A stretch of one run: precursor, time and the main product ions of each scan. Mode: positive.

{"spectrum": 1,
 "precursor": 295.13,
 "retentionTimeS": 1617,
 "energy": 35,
 "mz_values": [119.9979,130.0022,147.9452,249.0281,260.1316,277.1008,278.2188],
 "intensity_values": [87,11,97,25,13,100,8]}

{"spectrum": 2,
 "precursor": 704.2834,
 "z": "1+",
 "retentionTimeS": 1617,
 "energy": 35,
 "mz_values": [476.4424,522.3430,540.1644,541.6129,623.5108,659.5381,661.4674,684.1354],
 "intensity_values": [44,19,57,58,100,98,16,42]}

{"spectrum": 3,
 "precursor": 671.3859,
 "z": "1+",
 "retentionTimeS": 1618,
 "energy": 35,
 "mz_values": [226.2107,244.2521,272.0693,300.3679,355.2593,372.2776,399.7159,411.2704,427.6614,428.3840,482.2002,485.4824,574.4885,627.2766,636.5312,653.2775,654.4469],
 "intensity_values": [14,15,33,15,100,25,15,37,12,82,10,5,16,7,18,21,50]}

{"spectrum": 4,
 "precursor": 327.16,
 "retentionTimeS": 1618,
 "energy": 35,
 "mz_values": [182.1299,209.9883,214.0566,228.1504,281.1713,305.8913,309.2292],
 "intensity_values": [24,100,3,17,4,3,32]}

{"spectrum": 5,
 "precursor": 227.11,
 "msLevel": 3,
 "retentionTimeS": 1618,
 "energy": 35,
 "mz_values": [116.0140,181.1491,209.1207],
 "intensity_values": [24,16,100]}

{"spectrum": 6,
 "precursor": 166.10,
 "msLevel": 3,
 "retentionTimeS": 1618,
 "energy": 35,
 "mz_values": [120.0348,149.0930],
 "intensity_values": [100,3]}

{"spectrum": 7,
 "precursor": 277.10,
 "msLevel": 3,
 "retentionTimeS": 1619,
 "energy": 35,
 "mz_values": [84.0574,119.9463,121.7552,129.9772,162.2914,231.1823,249.1257,260.2748],
 "intensity_values": [3,100,5,4,7,5,82,42]}

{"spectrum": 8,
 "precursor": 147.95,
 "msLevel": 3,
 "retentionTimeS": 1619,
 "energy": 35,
 "mz_values": [102.0331,130.0623],
 "intensity_values": [21,100]}

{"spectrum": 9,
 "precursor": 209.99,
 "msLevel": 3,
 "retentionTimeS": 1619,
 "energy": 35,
 "mz_values": [182.0460],
 "intensity_values": [100]}

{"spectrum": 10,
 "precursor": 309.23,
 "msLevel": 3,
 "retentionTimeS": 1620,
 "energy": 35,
 "mz_values": [141.1275,209.9971,248.0612,281.0208,291.2742],
 "intensity_values": [7,100,5,30,29]}

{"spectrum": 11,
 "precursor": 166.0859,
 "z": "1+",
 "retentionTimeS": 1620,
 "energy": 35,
 "mz_values": [119.9542,148.8831],
 "intensity_values": [100,10]}

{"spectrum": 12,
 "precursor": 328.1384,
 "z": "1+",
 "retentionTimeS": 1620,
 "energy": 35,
 "mz_values": [178.0833,310.1415],
 "intensity_values": [7,100]}

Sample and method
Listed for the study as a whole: food metagenome, blank sample
MS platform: LTQ-FT (Thermo Fisher Scientific)
Sample: food: Cheese (Parmesan); organism: food metagenome
Data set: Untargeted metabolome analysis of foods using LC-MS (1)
